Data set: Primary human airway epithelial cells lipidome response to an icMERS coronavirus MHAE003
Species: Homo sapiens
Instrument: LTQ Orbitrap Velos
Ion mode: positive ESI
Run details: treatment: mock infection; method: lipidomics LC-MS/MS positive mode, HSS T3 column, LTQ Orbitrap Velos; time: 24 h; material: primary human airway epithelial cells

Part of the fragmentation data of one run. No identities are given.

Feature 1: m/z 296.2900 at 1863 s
69.0686 | 20;
81.1029 | 13;
97.1254 | 100;
125.0298 | 61;
139.0561 | 40;
153.1547 | 23;
156.2030 | 19;
167.2006 | 18;
184.2089 | 48;
198.1635 | 46;
199.2348 | 12;
240.3000 | 36;
278.3467 | 31;
279.3280 | 30

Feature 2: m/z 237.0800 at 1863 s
116.9680 | 51;
134.9785 | 7;
152.9891 | 2;
195.0361 | 100;
237.0833 | 13

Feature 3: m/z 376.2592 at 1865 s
208.1740 | 6;
221.2401 | 5;
236.2061 | 8;
250.2698 | 14;
292.3209 | 11;
293.2584 | 34;
294.1195 | 6;
302.3350 | 14;
319.3748 | 7;
320.3053 | 16;
341.2991 | 6;
357.4432 | 25;
358.3650 | 100;
359.3086 | 20

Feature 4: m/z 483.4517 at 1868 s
140.1716 | 42;
140.9442 | 3;
213.2204 | 24;
255.2711 | 7;
283.2773 | 2;
371.2975 | 4;
399.4638 | 4;
419.6958 | 2;
427.3708 | 58;
428.3421 | 6;
439.5215 | 2;
455.6672 | 3;
467.9920 | 2;
475.0157 | 100

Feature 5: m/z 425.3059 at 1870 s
111.1523 | 1;
135.0877 | 2;
271.3250 | 100;
271.9670 | 11;
283.3357 | 18;
304.2626 | 2;
323.4025 | 9;
325.3690 | 2;
327.3977 | 43;
328.0087 | 3;
339.4087 | 11;
369.4330 | 36;
370.3361 | 2;
379.4641 | 2

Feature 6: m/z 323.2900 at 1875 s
95.0992 | 6;
109.1306 | 9;
123.1115 | 8;
137.1227 | 9;
151.1806 | 7;
179.1914 | 10;
193.2246 | 5;
197.2187 | 6;
207.2537 | 6;
225.2825 | 5;
253.1287 | 4;
267.3336 | 6;
305.3775 | 100;
306.3666 | 6

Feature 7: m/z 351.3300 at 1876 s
109.1497 | 85;
111.1468 | 63;
123.1326 | 84;
125.1264 | 52;
137.1717 | 59;
141.1158 | 37;
155.1621 | 26;
183.1432 | 40;
189.2239 | 32;
193.2366 | 48;
197.1922 | 28;
207.2183 | 86;
239.2855 | 53;
295.3618 | 100

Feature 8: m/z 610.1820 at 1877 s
140.1434 | 4;
149.0448 | 14;
167.0554 | 6;
221.0843 | 24;
239.0947 | 16;
281.0511 | 11;
285.0094 | 27;
299.0617 | 22;
344.9765 | 5;
355.0699 | 100;
400.9844 | 9;
415.0360 | 9;
418.9949 | 7;
525.3878 | 6

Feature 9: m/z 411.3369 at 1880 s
138.1000 | 2;
156.2023 | 4;
217.2662 | 2;
225.2012 | 5;
243.3080 | 3;
281.3318 | 2;
285.3051 | 2;
287.3415 | 4;
341.2990 | 2;
351.4115 | 4;
354.4059 | 6;
355.4074 | 100;
365.4376 | 2;
369.4557 | 3

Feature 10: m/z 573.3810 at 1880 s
410.4416 | 9;
419.4778 | 14;
461.4774 | 100;
513.5273 | 12;
514.7266 | 11;
515.5533 | 16;
516.5176 | 16;
517.5151 | 20;
527.5103 | 13;
528.6363 | 8;
529.5390 | 10;
554.7091 | 31;
555.6159 | 64;
556.5842 | 19

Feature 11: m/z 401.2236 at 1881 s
149.1467 | 1;
177.0921 | 1;
275.2835 | 3;
345.3275 | 100;
346.0060 | 10

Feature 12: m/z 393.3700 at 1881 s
95.0898 | 5;
109.1328 | 11;
123.1346 | 8;
151.1754 | 15;
165.1837 | 7;
169.1783 | 5;
193.2499 | 7;
239.2635 | 4;
249.2349 | 4;
281.3344 | 39;
309.3793 | 5;
337.3637 | 12;
357.4173 | 11;
376.3920 | 100

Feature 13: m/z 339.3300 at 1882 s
109.1160 | 100;
121.0985 | 39;
127.1163 | 30;
135.1461 | 57;
137.1826 | 75;
149.1518 | 61;
151.0472 | 38;
163.1677 | 53;
177.2235 | 77;
304.3507 | 38

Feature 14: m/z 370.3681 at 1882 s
95.0855 | 2;
97.1011 | 2;
104.1071 | 2;
309.3158 | 2;
310.3106 | 6;
311.2937 | 2;
322.3470 | 2;
324.2921 | 3;
324.3256 | 7;
325.3315 | 2;
340.3572 | 10;
342.3357 | 2;
352.3554 | 11;
370.3720 | 100

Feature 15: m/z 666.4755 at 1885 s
138.1092 | 12;
153.1136 | 3;
210.2279 | 100;
581.4659 | 1;
591.7026 | 2;
605.7264 | 2;
606.7285 | 2;
608.6511 | 2;
609.7062 | 2;
610.6427 | 3;
631.8948 | 1;
647.8317 | 3;
648.6783 | 9;
649.6320 | 3

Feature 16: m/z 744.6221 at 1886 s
100.0759 | 1;
156.1384 | 3;
184.0734 | 13;
322.2350 | 11;
348.2508 | 1;
434.3617 | 1;
476.3591 | 3;
477.3658 | 25;
478.3661 | 1;
503.3799 | 1;
589.4913 | 13;
631.4873 | 3;
632.4963 | 23;
744.6221 | 100

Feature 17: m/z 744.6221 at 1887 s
184.0860 | 4;
322.3239 | 17;
348.4245 | 2;
476.4898 | 10;
477.4956 | 69;
478.3702 | 3;
503.6102 | 2;
588.5986 | 4;
589.6577 | 38;
603.7375 | 4;
631.6794 | 18;
632.6454 | 100;
633.2734 | 5;
726.7319 | 6

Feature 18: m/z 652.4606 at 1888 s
195.0535 | 12;
196.2161 | 100;
540.4713 | 2;
547.4598 | 2;
565.4553 | 3;
589.6941 | 1;
592.5065 | 1;
594.7123 | 2;
595.5600 | 3;
596.4387 | 14;
616.5990 | 1;
633.7272 | 3;
634.7188 | 7;
635.6408 | 4

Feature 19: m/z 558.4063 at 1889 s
457.4807 | 45;
458.5383 | 43;
459.5280 | 33;
495.2541 | 14;
497.5088 | 38;
498.3295 | 7;
500.5512 | 12;
501.5946 | 21;
515.5312 | 36;
522.7139 | 8;
523.7414 | 6;
539.6839 | 22;
540.6542 | 100;
541.5816 | 37

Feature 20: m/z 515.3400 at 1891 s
347.1401 | 5;
385.1922 | 4;
403.2029 | 19;
441.2553 | 32;
459.2656 | 100;
497.3180 | 4

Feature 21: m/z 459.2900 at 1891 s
234.0861 | 2;
270.3102 | 2;
345.1455 | 3;
347.1404 | 11;
374.6610 | 2;
385.1922 | 3;
394.8004 | 2;
402.2271 | 35;
403.2331 | 100;
441.2553 | 22

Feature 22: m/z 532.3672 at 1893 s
457.4073 | 100;
458.4447 | 8;
469.5743 | 6;
471.5595 | 6;
472.5009 | 6;
473.5027 | 4;
475.5357 | 6;
476.4017 | 9;
487.5844 | 18;
489.5784 | 4;
497.5573 | 5;
513.7478 | 22;
514.5986 | 34;
515.5507 | 14

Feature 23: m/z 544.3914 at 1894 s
104.9728 | 23;
140.1431 | 55;
141.1443 | 22;
209.2455 | 22;
227.1998 | 36;
236.2461 | 19;
247.1336 | 21;
254.7854 | 20;
309.1324 | 19;
345.1456 | 23;
346.2907 | 21;
384.9256 | 23;
401.2260 | 77;
457.2840 | 100

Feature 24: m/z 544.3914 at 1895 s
427.5124 | 4;
431.6539 | 7;
457.4405 | 100;
467.3655 | 4;
484.4770 | 8;
486.5104 | 5;
487.5858 | 8;
488.5609 | 17;
499.5856 | 5;
501.7247 | 5;
508.7990 | 15;
525.7416 | 13;
526.7328 | 31;
527.7006 | 12

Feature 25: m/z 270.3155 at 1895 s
269.3046 | 1;
270.1856 | 11;
270.2174 | 1;
270.2303 | 1;
270.2791 | 19;
270.3155 | 100

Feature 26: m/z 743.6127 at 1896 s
322.3800 | 5;
476.5742 | 40;
477.5563 | 11;
478.5528 | 2;
544.6249 | 12;
545.6121 | 7;
588.7128 | 15;
589.7174 | 7;
630.7466 | 43;
631.7150 | 100;
632.5787 | 3;
656.8204 | 3;
657.7780 | 3;
725.9169 | 2

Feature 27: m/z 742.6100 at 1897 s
98.0965 | 5;
184.0732 | 5;
286.3103 | 8;
322.2349 | 12;
390.2976 | 4;
460.3629 | 5;
476.3580 | 33;
477.3659 | 4;
501.3659 | 6;
544.4203 | 29;
588.4830 | 12;
630.4811 | 63;
656.5449 | 4;
742.6061 | 100

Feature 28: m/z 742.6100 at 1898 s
322.3394 | 2;
460.5056 | 3;
476.4985 | 10;
477.5225 | 7;
501.5188 | 4;
526.5849 | 3;
543.6278 | 3;
544.5721 | 27;
557.5337 | 2;
572.6792 | 3;
588.7125 | 6;
589.6414 | 4;
630.6602 | 100;
656.7443 | 7

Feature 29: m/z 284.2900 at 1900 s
95.1213 | 20;
123.1210 | 28;
144.0207 | 42;
165.2050 | 44;
170.1686 | 58;
186.7894 | 66;
206.2627 | 29;
207.7654 | 51;
209.0764 | 78;
223.2746 | 98;
225.2401 | 29;
227.2838 | 29;
238.2969 | 100

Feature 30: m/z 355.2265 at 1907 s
110.1293 | 23;
166.1315 | 17;
175.0948 | 100;
176.1862 | 98;
201.0992 | 44;
267.2589 | 34;
268.1927 | 23;
269.2156 | 18;
271.3096 | 72;
281.1398 | 31;
297.3236 | 57;
311.8577 | 25

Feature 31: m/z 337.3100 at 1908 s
95.0855 | 34;
97.1012 | 24;
109.1011 | 37;
111.1168 | 18;
113.0597 | 17;
123.0805 | 8;
123.1168 | 39;
137.1324 | 25;
151.1481 | 25;
165.1638 | 16;
169.1221 | 10;
179.1791 | 8;
319.2987 | 20;
337.3069 | 100

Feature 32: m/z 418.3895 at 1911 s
95.1207 | 8;
97.1091 | 5;
113.0739 | 33;
131.0883 | 100;
131.9910 | 13;
133.0849 | 6;
177.2055 | 3;
358.4113 | 3;
362.3274 | 59;
363.0764 | 4;
373.4402 | 4;
382.4723 | 3;
383.4427 | 3;
400.4937 | 35

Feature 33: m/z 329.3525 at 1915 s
135.1183 | 20;
149.1103 | 22;
175.1935 | 31;
189.2062 | 65;
203.2216 | 100;
219.2793 | 20;
251.1380 | 17;
252.9567 | 43;
271.2707 | 11;
273.3431 | 58;
274.3102 | 9;
283.8958 | 13;
287.3464 | 17;
312.3542 | 42

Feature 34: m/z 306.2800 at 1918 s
105.1282 | 28;
133.0075 | 18;
137.1103 | 38;
176.0734 | 22;
184.0211 | 18;
185.1513 | 22;
250.2596 | 100

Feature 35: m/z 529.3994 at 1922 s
409.3682 | 7;
466.7180 | 9;
469.5530 | 12;
471.4677 | 19;
472.6741 | 9;
473.4970 | 81;
476.2603 | 8;
479.9261 | 12;
487.5287 | 6;
493.7506 | 9;
499.6052 | 7;
510.8819 | 30;
511.6509 | 100;
512.5280 | 23

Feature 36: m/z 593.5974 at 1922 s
100.1119 | 2;
109.1009 | 3;
123.1182 | 2;
140.1436 | 4;
184.0735 | 6;
195.0977 | 2;
213.1453 | 2;
367.2670 | 6;
368.2751 | 42;
369.2780 | 36;
480.3992 | 34;
481.2275 | 2;
481.4031 | 100;
518.4608 | 2

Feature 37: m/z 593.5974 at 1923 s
368.3843 | 9;
369.4295 | 13;
479.6647 | 4;
480.5628 | 35;
481.5583 | 100;
519.6252 | 4;
533.5902 | 10;
535.6426 | 6;
537.6120 | 8;
548.6867 | 5;
557.6007 | 5;
575.6049 | 35;
576.5481 | 9;
585.1016 | 10

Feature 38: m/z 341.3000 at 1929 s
83.1127 | 54;
97.1322 | 100;
99.0995 | 9;
109.1498 | 96;
112.0979 | 7;
117.1139 | 5;
123.1618 | 73;
135.1346 | 6;
137.1382 | 53;
151.1913 | 33;
153.2000 | 16;
155.1831 | 17;
229.2422 | 9;
286.2788 | 12

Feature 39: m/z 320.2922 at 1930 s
77.0849 | 31;
135.8582 | 40;
162.7952 | 36;
175.2060 | 44;
176.0997 | 80;
177.2283 | 26;
193.2321 | 44;
194.2438 | 100;
231.8050 | 30;
245.9604 | 30;
257.7181 | 33

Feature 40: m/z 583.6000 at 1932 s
123.0417 | 7;
139.0729 | 6;
140.1434 | 26;
255.1209 | 6;
286.3097 | 6;
298.3102 | 39;
299.3144 | 7;
377.1982 | 7;
429.2562 | 9;
471.2358 | 34;
481.4146 | 9;
482.4207 | 8;
485.3222 | 11;
527.3015 | 100

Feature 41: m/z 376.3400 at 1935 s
150.1580 | 4;
151.1515 | 7;
205.1685 | 4;
293.3390 | 25;
294.1306 | 3;
302.3645 | 18;
303.1995 | 5;
304.2006 | 5;
316.3021 | 4;
320.3916 | 9;
323.2604 | 6;
330.3763 | 6;
331.3736 | 4;
359.4344 | 100

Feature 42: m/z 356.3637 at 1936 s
115.1463 | 1;
161.1982 | 1;
203.2181 | 4;
231.2357 | 100;
231.9202 | 10;
235.2733 | 5;
269.0807 | 3;
269.9786 | 1;
273.3433 | 16;
284.2715 | 2;
301.3584 | 5;
325.3654 | 2;
339.4202 | 66;
340.3886 | 9

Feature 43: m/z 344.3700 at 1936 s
109.1011 | 29;
135.0800 | 34;
149.0585 | 19;
150.1241 | 18;
159.0801 | 21;
172.9274 | 17;
187.1108 | 34;
190.1452 | 18;
227.7864 | 23;
243.1740 | 100;
296.3297 | 26;
326.3342 | 48

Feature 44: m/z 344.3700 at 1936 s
149.1279 | 4;
173.2187 | 4;
187.1765 | 11;
201.2016 | 16;
205.1713 | 6;
215.2331 | 3;
218.2760 | 9;
219.2775 | 4;
243.2786 | 100;
244.0640 | 6;
257.3158 | 3;
261.3253 | 3;
274.8993 | 4;
327.3694 | 32

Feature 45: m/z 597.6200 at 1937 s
439.5219 | 9;
509.5157 | 8;
521.6987 | 13;
523.5460 | 34;
534.7191 | 13;
537.6500 | 50;
539.6837 | 29;
541.5493 | 44;
542.2452 | 13;
552.7869 | 14;
561.6392 | 8;
565.5694 | 10;
579.6412 | 100;
580.6649 | 33

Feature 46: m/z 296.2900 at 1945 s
128.1727 | 9;
137.1481 | 13;
165.1856 | 13;
182.2148 | 8;
199.2365 | 24;
213.2148 | 52;
214.0013 | 7;
224.1006 | 31;
238.2951 | 32;
239.2673 | 44;
254.2150 | 12;
278.3305 | 100

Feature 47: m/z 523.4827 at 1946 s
312.3853 | 6;
379.3090 | 3;
395.3788 | 3;
449.4883 | 7;
464.7478 | 3;
465.5638 | 50;
467.4416 | 10;
476.6555 | 5;
477.5300 | 4;
479.6645 | 4;
487.6870 | 7;
491.4418 | 4;
505.5276 | 92;
506.6017 | 100

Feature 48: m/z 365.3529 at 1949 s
111.0855 | 38;
139.1307 | 39;
141.1452 | 40;
155.1507 | 52;
179.1427 | 69;
181.1131 | 30;
237.2914 | 34;
239.2912 | 32;
249.2840 | 48;
305.3504 | 100;
306.7386 | 28;
321.3144 | 35;
322.2903 | 34

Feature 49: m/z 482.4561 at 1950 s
407.4685 | 6;
408.4308 | 24;
422.4723 | 11;
423.4693 | 9;
424.5092 | 13;
427.4522 | 7;
436.5167 | 8;
437.5109 | 40;
446.5367 | 7;
447.5187 | 18;
452.6583 | 5;
463.5668 | 24;
464.5335 | 100;
465.5058 | 93

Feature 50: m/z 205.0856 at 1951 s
81.1094 | 5;
82.9784 | 6;
85.1222 | 2;
93.0833 | 2;
97.1012 | 2;
111.0797 | 1;
114.8567 | 1;
129.8260 | 1;
133.0462 | 7;
149.0370 | 100;
149.8603 | 12;
163.1921 | 66;
164.0817 | 4;
178.1897 | 3

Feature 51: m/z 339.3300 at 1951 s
81.1076 | 4;
83.1164 | 4;
97.1186 | 5;
109.0962 | 7;
123.1245 | 7;
137.1232 | 6;
149.1828 | 3;
195.1993 | 3;
219.2704 | 3;
241.2700 | 3;
255.3215 | 4;
265.3086 | 5;
321.3896 | 100;
322.3496 | 6

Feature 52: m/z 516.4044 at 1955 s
251.2631 | 7;
372.4013 | 6;
427.7058 | 6;
442.4513 | 13;
456.4114 | 9;
459.5085 | 23;
460.4744 | 36;
470.8411 | 12;
471.5066 | 100;
472.4028 | 9;
480.5300 | 6;
481.5568 | 5;
498.5764 | 93;
499.5151 | 27

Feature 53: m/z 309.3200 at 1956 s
97.1341 | 88;
111.1521 | 63;
125.1304 | 37;
125.9042 | 6;
151.1595 | 100;
151.8248 | 11;
155.1859 | 13;
183.1797 | 15;
193.2368 | 41;
193.8917 | 6;
197.1562 | 9;
226.1468 | 5;
240.2482 | 5;
254.2828 | 6

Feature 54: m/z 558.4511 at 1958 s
473.5598 | 11;
495.5729 | 21;
497.5907 | 18;
498.5611 | 36;
500.4772 | 22;
501.4728 | 11;
513.6956 | 13;
515.6640 | 11;
522.6844 | 11;
523.6193 | 11;
539.7106 | 32;
540.6744 | 100;
541.5875 | 88;
549.6941 | 10

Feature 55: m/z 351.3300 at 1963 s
109.1393 | 11;
111.1215 | 5;
123.1106 | 12;
125.1643 | 5;
137.1755 | 9;
151.1819 | 12;
165.1798 | 12;
179.2215 | 6;
189.2248 | 7;
207.2309 | 11;
239.2921 | 8;
295.2857 | 13;
315.3852 | 32;
333.4089 | 100

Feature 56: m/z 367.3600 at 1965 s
111.1206 | 60;
139.1000 | 44;
163.1990 | 32;
181.1998 | 32;
211.2609 | 37;
312.1341 | 31;
350.4264 | 100

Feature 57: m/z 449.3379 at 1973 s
123.1465 | 5;
151.1570 | 3;
163.2065 | 2;
221.1932 | 2;
323.3943 | 3;
327.3409 | 4;
347.4078 | 3;
389.4530 | 8;
391.4423 | 31;
392.3932 | 3;
393.3561 | 32;
419.4645 | 3;
431.5185 | 100;
432.4316 | 7

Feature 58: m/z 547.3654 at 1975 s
95.0855 | 50;
97.1010 | 40;
109.1008 | 100;
111.1174 | 46;
123.1172 | 89;
137.0950 | 42;
140.1434 | 62;
149.0600 | 59;
151.1499 | 51;
319.3937 | 40;
433.3746 | 42;
489.4299 | 47;
491.2282 | 76;
491.2812 | 75

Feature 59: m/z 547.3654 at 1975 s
434.5203 | 14;
435.4677 | 4;
445.6822 | 5;
487.6589 | 16;
489.7000 | 16;
491.4802 | 21;
501.6068 | 7;
502.7466 | 4;
511.7168 | 11;
514.6901 | 5;
515.6161 | 15;
528.6786 | 29;
529.6387 | 100;
530.5605 | 20

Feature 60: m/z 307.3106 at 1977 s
125.1408 | 62;
135.1726 | 39;
137.1668 | 84;
236.1923 | 17;
290.3001 | 100;
291.0316 | 16

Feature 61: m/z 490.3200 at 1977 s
149.0618 | 1;
234.1559 | 3;
235.1575 | 1;
251.1643 | 2;
252.1672 | 2;
253.1677 | 2;
287.1625 | 2;
321.1250 | 5;
322.1277 | 8;
377.1874 | 38;
378.1905 | 100;
433.2503 | 10;
434.2533 | 57;
490.3147 | 11

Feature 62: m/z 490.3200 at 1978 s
377.3658 | 3;
378.3314 | 7;
433.4365 | 25;
434.4092 | 100;
435.1889 | 8;
473.5348 | 27

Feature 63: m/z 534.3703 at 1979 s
138.1278 | 3;
321.1253 | 8;
351.3230 | 2;
377.1878 | 100;
433.2501 | 78;
489.3129 | 20

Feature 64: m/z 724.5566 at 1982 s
227.9493 | 90;
271.3225 | 21;
359.3221 | 28;
599.6721 | 24;
625.7739 | 82;
626.8893 | 64;
630.7881 | 55;
664.7399 | 16;
666.7998 | 20;
679.7771 | 21;
681.7616 | 27;
705.9004 | 43;
706.7573 | 100;
707.7308 | 80

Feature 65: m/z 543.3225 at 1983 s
333.1246 | 10;
357.1248 | 12;
371.1764 | 5;
375.1361 | 21;
389.1874 | 47;
401.1870 | 12;
403.2027 | 6;
413.1869 | 14;
427.2394 | 8;
431.1976 | 100;
445.2498 | 7;
457.2498 | 10;
487.2527 | 30;
487.3035 | 27

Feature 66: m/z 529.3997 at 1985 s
259.2778 | 6;
386.9203 | 5;
407.3763 | 7;
417.3723 | 24;
471.6714 | 7;
473.4793 | 100;
474.3826 | 6;
475.9147 | 5;
493.7224 | 12;
494.7716 | 8;
495.5795 | 5;
510.7593 | 34;
511.6176 | 85;
512.3405 | 12

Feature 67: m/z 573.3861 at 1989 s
461.4814 | 9;
485.5642 | 6;
513.5600 | 8;
514.6719 | 7;
515.5817 | 33;
516.5522 | 16;
517.5939 | 16;
525.5748 | 6;
527.6346 | 12;
528.6378 | 7;
537.6559 | 7;
554.6757 | 41;
555.6292 | 100;
556.6826 | 12

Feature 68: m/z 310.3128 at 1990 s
135.1721 | 100;
142.1650 | 63;
151.1270 | 51;
152.0757 | 14;
156.1461 | 97;
157.1261 | 14;
255.2288 | 16

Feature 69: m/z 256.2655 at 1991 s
99.1305 | 10;
123.0832 | 6;
137.0819 | 7;
140.1640 | 9;
154.1922 | 25;
155.1464 | 5;
156.1777 | 23;
182.2187 | 5;
196.2361 | 100;
199.2368 | 13;
214.1798 | 30;
214.9609 | 7;
228.2516 | 13;
239.2836 | 91

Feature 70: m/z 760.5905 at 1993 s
184.0831 | 100;
496.4735 | 2;
504.5837 | 2;
505.3168 | 2;
575.6998 | 9;
619.7319 | 2;
647.7473 | 2;
648.7841 | 2;
701.9871 | 2;
702.8839 | 2;
726.7588 | 10;
741.9082 | 2;
742.7635 | 35;
743.8101 | 5

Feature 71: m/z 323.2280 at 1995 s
95.1163 | 97;
123.0622 | 89;
137.1581 | 96;
165.1541 | 66;
195.2091 | 14;
225.2655 | 29;
239.2708 | 100;
266.3128 | 72;
267.2692 | 71

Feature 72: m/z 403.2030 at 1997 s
291.1539 | 3;
347.2368 | 100;
348.0124 | 3;
384.4535 | 6;
385.4377 | 16;
386.3870 | 2

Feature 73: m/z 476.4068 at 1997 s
209.1937 | 5;
235.2413 | 4;
308.3676 | 2;
321.3627 | 19;
364.3903 | 100;
365.2546 | 5;
413.4932 | 2;
420.4865 | 8;
441.3693 | 3;
457.5186 | 12;
458.5385 | 23;
459.4310 | 17;
460.5181 | 3;
461.5472 | 2

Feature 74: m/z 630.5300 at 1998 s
364.4058 | 5;
390.4774 | 2;
476.5628 | 25;
486.5813 | 1;
501.5669 | 1;
518.5850 | 52;
519.5776 | 100;
520.6644 | 2;
549.6172 | 1;
558.7751 | 2;
575.6906 | 4;
598.6461 | 1;
615.6893 | 2

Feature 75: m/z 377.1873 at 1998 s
135.1554 | 1;
255.3154 | 1;
263.3241 | 1;
265.1928 | 4;
279.3161 | 2;
293.3256 | 4;
321.2358 | 100;
322.2350 | 2;
341.2928 | 3

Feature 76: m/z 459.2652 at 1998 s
109.1008 | 1;
137.0457 | 5;
149.0595 | 2;
175.0280 | 3;
197.0354 | 2;
291.0780 | 2;
292.0815 | 4;
347.1403 | 16;
348.1435 | 31;
403.2028 | 22;
404.2065 | 100;
442.3656 | 1

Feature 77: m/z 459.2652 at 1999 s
403.4078 | 34;
404.4318 | 100;
405.7309 | 2;
443.4853 | 4

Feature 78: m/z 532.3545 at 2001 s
420.4689 | 12;
469.5681 | 14;
470.5726 | 6;
472.7591 | 6;
475.5501 | 35;
476.4959 | 100;
477.4138 | 7;
487.5565 | 6;
496.5644 | 9;
497.5620 | 13;
498.6101 | 6;
500.7227 | 5;
513.7773 | 18;
514.5940 | 73

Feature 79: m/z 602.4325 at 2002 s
489.5761 | 12;
490.7018 | 11;
514.7765 | 6;
515.4988 | 100;
516.4700 | 5;
529.5701 | 5;
544.7164 | 5;
545.8271 | 10;
546.9430 | 14;
567.7442 | 7;
583.7676 | 11;
584.6774 | 54;
585.6292 | 26;
593.3641 | 5

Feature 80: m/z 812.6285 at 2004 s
95.0851 | 2;
110.0209 | 3;
120.9660 | 17;
124.9994 | 2;
146.9822 | 2;
184.0731 | 92;
207.9978 | 100;
339.2866 | 2;
441.2367 | 2;
605.5491 | 25;
627.5311 | 13;
629.4666 | 4;
651.3524 | 2;
725.5048 | 2

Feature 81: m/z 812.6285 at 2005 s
184.1892 | 14;
208.0456 | 26;
515.5043 | 100;
605.7548 | 35;
627.7513 | 75;
671.7815 | 21;
700.8169 | 11;
710.6685 | 10;
714.7614 | 17;
725.8485 | 41;
753.7676 | 33;
776.7635 | 12;
778.9147 | 20;
794.7659 | 56

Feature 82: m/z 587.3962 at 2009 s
515.6010 | 12;
524.7034 | 5;
527.2031 | 11;
529.6074 | 27;
530.6690 | 9;
531.5782 | 27;
541.6563 | 6;
542.7289 | 8;
551.7620 | 10;
552.6865 | 7;
555.6326 | 9;
568.7132 | 29;
569.6606 | 100;
570.5991 | 17

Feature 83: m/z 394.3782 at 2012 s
109.0851 | 10;
110.1260 | 7;
125.1267 | 4;
136.1402 | 7;
137.1426 | 10;
138.1611 | 7;
139.1757 | 4;
250.2942 | 4;
309.7637 | 3;
331.2641 | 6;
334.3301 | 17;
338.2728 | 22;
365.3628 | 5;
377.4140 | 100

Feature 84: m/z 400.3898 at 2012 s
130.1531 | 5;
148.1305 | 10;
199.2449 | 5;
285.3567 | 4;
299.3082 | 5;
300.3015 | 29;
301.2551 | 5;
341.3701 | 18;
342.3712 | 100;
344.1961 | 21;
356.3702 | 4;
359.4012 | 7;
370.6666 | 7;
383.4138 | 62

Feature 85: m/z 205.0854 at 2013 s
90.8815 | 1;
135.1457 | 43;
145.9240 | 4;
149.1542 | 75;
149.8427 | 2;
156.8584 | 1;
161.9675 | 1;
163.2049 | 100;
164.0229 | 16;
175.1975 | 6;
187.1962 | 33;
201.9203 | 1

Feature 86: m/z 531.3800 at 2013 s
90.0229 | 3;
149.0594 | 4;
175.0934 | 3;
268.1173 | 8;
354.1887 | 3;
363.1661 | 10;
374.3364 | 3;
414.6665 | 4;
418.2217 | 26;
419.1909 | 56;
419.2343 | 31;
474.2838 | 27;
475.2339 | 22;
475.2937 | 100

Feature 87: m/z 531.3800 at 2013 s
417.8432 | 1;
418.5018 | 2;
419.3642 | 6;
457.4668 | 2;
471.5399 | 4;
473.7138 | 4;
474.4135 | 14;
475.4383 | 100;
476.4625 | 1;
495.5192 | 2;
499.6810 | 1;
512.7860 | 2;
513.6052 | 19;
514.5394 | 3

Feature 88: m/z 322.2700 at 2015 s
81.0853 | 8;
125.1444 | 7;
135.1647 | 4;
167.1956 | 4;
180.1229 | 4;
207.1415 | 7;
209.2574 | 10;
220.2722 | 17;
222.2675 | 4;
263.2914 | 6;
305.3420 | 100

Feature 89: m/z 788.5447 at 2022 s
184.1665 | 26;
503.1398 | 3;
603.7522 | 74;
634.6218 | 9;
647.6892 | 4;
675.7145 | 9;
676.7451 | 8;
703.4380 | 3;
730.8464 | 3;
752.9005 | 12;
754.7281 | 27;
769.9635 | 5;
770.7676 | 100;
771.7375 | 4

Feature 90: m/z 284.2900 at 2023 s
122.8870 | 7;
151.1967 | 19;
157.0782 | 7;
166.1837 | 63;
224.2338 | 43;
225.1939 | 33;
226.2828 | 23;
254.1136 | 9;
267.3179 | 100;
267.9954 | 12

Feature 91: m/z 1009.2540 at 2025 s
702.7343 | 6;
784.9115 | 9;
846.8413 | 100;
847.9135 | 71;
895.8850 | 10;
897.0280 | 55;
898.0675 | 18;
923.0131 | 6;
924.8850 | 13;
951.0400 | 13;
952.0707 | 8;
973.7825 | 9;
991.1918 | 14;
992.1072 | 8
